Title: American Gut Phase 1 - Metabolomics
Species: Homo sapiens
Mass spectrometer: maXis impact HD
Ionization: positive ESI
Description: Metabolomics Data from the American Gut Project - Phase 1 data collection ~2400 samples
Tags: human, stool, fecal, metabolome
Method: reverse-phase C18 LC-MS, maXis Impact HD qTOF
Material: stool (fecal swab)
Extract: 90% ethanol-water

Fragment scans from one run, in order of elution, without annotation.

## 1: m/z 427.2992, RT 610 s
peak_mz Int.
427.3045 1.00
355.0680 0.08
385.2223 0.08
90.9771 0.06
82.9452 0.05
179.0953 0.05
425.4510 0.04
425.1798 0.04

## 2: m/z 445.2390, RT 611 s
peak_mz Int.
445.2427 1.00
443.3001 0.31
443.3276 0.23
400.2385 0.19
399.2212 0.07
388.1521 0.06
189.0057 0.06
443.4688 0.05

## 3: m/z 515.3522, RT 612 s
peak_mz Int.
515.3537 1.00
513.5167 0.08
190.1567 0.06
495.3602 0.06
133.0825 0.05
513.3633 0.05
274.2647 0.05
283.0291 0.05
513.2882 0.04
256.2589 0.04
303.7961 0.04
271.2391 0.04
471.3358 0.04
320.1578 0.04
466.0313 0.03
506.2115 0.03
473.3775 0.03
283.2580 0.03

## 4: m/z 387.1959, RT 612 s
peak_mz Int.
387.1988 1.00
385.2523 0.25
341.1913 0.19
296.9001 0.12
296.3270 0.08
209.0739 0.07
148.9251 0.07
254.2508 0.07
221.1326 0.06
231.1684 0.06
385.3000 0.06
385.1373 0.05

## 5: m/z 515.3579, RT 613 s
peak_mz Int.
515.3546 1.00
319.7985 0.05
436.9803 0.05
457.3390 0.05
469.3534 0.05
513.4278 0.05
124.0885 0.04
513.3451 0.04
84.0709 0.04
470.3214 0.04
412.3046 0.04
511.8341 0.04
140.0654 0.03
287.1423 0.03
512.3599 0.03
228.2316 0.03
483.3240 0.03
513.5278 0.03

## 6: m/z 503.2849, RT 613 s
peak_mz Int.
503.2872 1.00
501.3414 0.12
458.2749 0.07
382.8515 0.06
437.2335 0.05
199.1565 0.05
501.2844 0.05
457.2641 0.04
283.2675 0.04
336.9826 0.04
474.2055 0.03
501.4532 0.03
205.0408 0.03

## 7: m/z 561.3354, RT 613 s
peak_mz Int.
559.3814 1.00
515.3330 0.12
559.5109 0.10
517.3148 0.08
558.3983 0.07
558.4557 0.06
516.3145 0.06
559.4639 0.05
230.8617 0.05
284.3208 0.05
559.5999 0.05
256.1210 0.04
501.3359 0.04
321.2884 0.04
477.9804 0.04
559.0515 0.04
117.0896 0.04
299.2180 0.04

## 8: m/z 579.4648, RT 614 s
peak_mz Int.
579.4613 1.00
172.9580 0.17
576.4258 0.15
577.4193 0.14
147.1174 0.12
311.3065 0.11
272.2422 0.10
255.0135 0.10
109.1019 0.09
326.3076 0.09
559.3579 0.09
241.9888 0.08
559.5425 0.08
576.0931 0.08
577.3085 0.08
128.0683 0.08
165.0888 0.08
267.2852 0.07

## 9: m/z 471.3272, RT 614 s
peak_mz Int.
471.3261 1.00
469.3206 0.16
468.2635 0.09
230.2497 0.08
469.3937 0.07
257.1471 0.06
454.3011 0.06
426.4106 0.05
451.3213 0.04
173.1320 0.04

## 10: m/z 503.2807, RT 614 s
peak_mz Int.
503.2837 1.00
501.3730 0.15
457.2973 0.11
342.1938 0.07
109.0991 0.06
256.2632 0.06
344.2709 0.05
399.2206 0.04
442.2940 0.04

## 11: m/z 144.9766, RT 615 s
peak_mz Int.
121.9641 1.00
131.9617 0.34
132.9595 0.06
123.9603 0.04
103.9571 0.04

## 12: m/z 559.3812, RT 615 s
peak_mz Int.
559.3879 1.00
457.2768 0.14
556.3659 0.12
516.3268 0.11
532.3024 0.09
501.3914 0.08
88.0487 0.08
458.2861 0.08
452.1850 0.07
473.2672 0.07
298.2896 0.07
515.3100 0.07
515.2721 0.06
557.4312 0.06
140.0415 0.06
139.0726 0.06
283.2508 0.06
203.1241 0.06

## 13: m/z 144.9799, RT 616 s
peak_mz Int.
121.9648 1.00
144.9802 0.52
131.9615 0.43
123.9668 0.05
132.9626 0.05
108.9462 0.04

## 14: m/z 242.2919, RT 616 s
peak_mz Int.
85.0992 1.00
142.1571 0.15

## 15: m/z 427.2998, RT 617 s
peak_mz Int.
427.2977 1.00
425.2827 0.20
163.1061 0.12
185.1351 0.08
313.2245 0.08
365.1623 0.07
381.1876 0.07
425.3969 0.07
90.9758 0.06
220.1414 0.06
354.3387 0.06
383.2783 0.05
221.1870 0.05
411.3524 0.05

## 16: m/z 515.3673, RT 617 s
peak_mz Int.
512.5010 1.00
513.5128 1.00
122.9377 0.89
469.3090 0.72
272.2520 0.69
444.0604 0.67
332.1452 0.56
353.2209 0.56
508.3233 0.56
513.4705 0.56
380.0639 0.50
511.4654 0.44

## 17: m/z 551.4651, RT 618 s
peak_mz Int.
551.4597 1.00
504.4796 0.09
515.4343 0.09
200.1049 0.08
210.9971 0.08
227.1988 0.08
482.3224 0.08
549.3599 0.07
382.2765 0.07
481.3279 0.07
433.2516 0.07
484.9427 0.07
208.9240 0.06
395.0105 0.06
463.2463 0.06
549.4781 0.06
529.1929 0.06
381.1490 0.05

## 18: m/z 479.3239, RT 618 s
peak_mz Int.
479.3226 1.00
124.9369 0.16
98.9847 0.14
476.4249 0.10
134.1019 0.06
186.9900 0.06
133.0890 0.06
477.3015 0.06
361.1608 0.05
419.2334 0.04
283.2634 0.04
427.1652 0.04
269.1789 0.03
477.2242 0.03
442.2718 0.03

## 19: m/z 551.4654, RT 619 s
peak_mz Int.
551.4681 1.00
381.3139 0.11
480.3322 0.11
165.0900 0.10
87.0447 0.10
240.9667 0.09
264.2193 0.09
316.2058 0.08
130.0833 0.08
502.4629 0.08
481.2593 0.07
465.0085 0.06
184.8933 0.06
485.1252 0.06
549.2781 0.05
216.9620 0.05

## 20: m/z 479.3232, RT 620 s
peak_mz Int.
479.3284 1.00
98.9854 0.17
311.1299 0.08
124.9408 0.07
398.9931 0.06
350.2221 0.05
421.0645 0.05
205.9748 0.05
264.1455 0.05
476.9895 0.05
441.0702 0.05
459.2796 0.05
227.1921 0.04
409.2067 0.04
287.1411 0.04
357.2738 0.04
397.8810 0.04
324.2664 0.03

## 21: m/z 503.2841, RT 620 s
peak_mz Int.
503.2832 1.00
501.3324 0.12
500.5260 0.08
501.2690 0.07
400.2317 0.07
299.1722 0.07
489.2993 0.06
241.1023 0.06
168.0700 0.05
340.6784 0.05
352.9009 0.05
155.0837 0.05
227.2025 0.04
437.2351 0.04
245.2351 0.04
500.4753 0.04
501.3855 0.04
437.1857 0.04

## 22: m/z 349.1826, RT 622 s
peak_mz Int.
349.1817 1.00
206.1003 0.09
230.1898 0.08
347.1244 0.08
258.0170 0.08
334.3013 0.06
347.1658 0.06
282.9766 0.06
347.2497 0.05

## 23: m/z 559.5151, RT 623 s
peak_mz Int.
559.5188 1.00
557.4367 0.09
457.2826 0.07
515.3159 0.06
556.3691 0.06
330.2292 0.05
516.3404 0.05
87.0443 0.05
209.1366 0.05
311.2925 0.05
407.2526 0.05
312.2300 0.04
184.8852 0.04
429.1613 0.04
516.3024 0.03
557.5403 0.03
532.3922 0.03
80.9431 0.03

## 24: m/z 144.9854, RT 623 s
peak_mz Int.
121.9643 1.00
131.9607 0.32
122.9590 0.03

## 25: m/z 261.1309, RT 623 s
peak_mz Int.
261.1294 1.00
175.0611 0.27
259.1588 0.09
176.0582 0.07
123.0379 0.07
78.9762 0.06
174.0517 0.06
163.0526 0.05
258.7078 0.05
259.1288 0.04

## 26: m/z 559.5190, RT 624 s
peak_mz Int.
559.5181 1.00
515.3170 0.02
401.2181 0.02
190.9061 0.02
469.3073 0.02
354.1904 0.02
557.4263 0.02
146.9037 0.02
403.2199 0.01
544.3532 0.01
422.4112 0.01
458.2321 0.01
493.0944 0.01
499.1346 0.01
536.4108 0.01
557.3682 0.01
556.5486 0.01
215.1632 0.01

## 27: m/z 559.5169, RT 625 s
peak_mz Int.
559.5182 1.00
557.3631 0.03
515.3304 0.03
556.3667 0.02
539.3287 0.01
457.2798 0.01
478.9836 0.01
77.0674 0.01
518.9655 0.01
519.1382 0.01
169.2119 0.01
503.3501 0.01
548.8609 0.01
474.2502 0.01
534.7541 0.01
88.0480 0.01
557.4951 0.01
145.8466 0.01

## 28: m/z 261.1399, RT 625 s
peak_mz Int.
175.0600 1.00
90.9750 0.59
188.0709 0.34
146.0565 0.31
160.0374 0.31

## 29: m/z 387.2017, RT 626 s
peak_mz Int.
387.2009 1.00
385.2555 0.32
385.2172 0.14
341.1944 0.11
385.2950 0.10
79.0520 0.09
316.0974 0.07
285.2935 0.07
283.1445 0.06
345.1812 0.05
372.2328 0.05
383.2698 0.04

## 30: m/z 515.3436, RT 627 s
peak_mz Int.
512.5139 1.00
513.3459 0.93
455.2729 0.71
477.8165 0.68
512.4139 0.66
411.2551 0.63
226.9503 0.56
373.2278 0.56
426.8035 0.56
197.1133 0.54
284.2624 0.54
444.9688 0.54
142.9353 0.44
283.2509 0.44
513.5032 0.41
469.3158 0.39
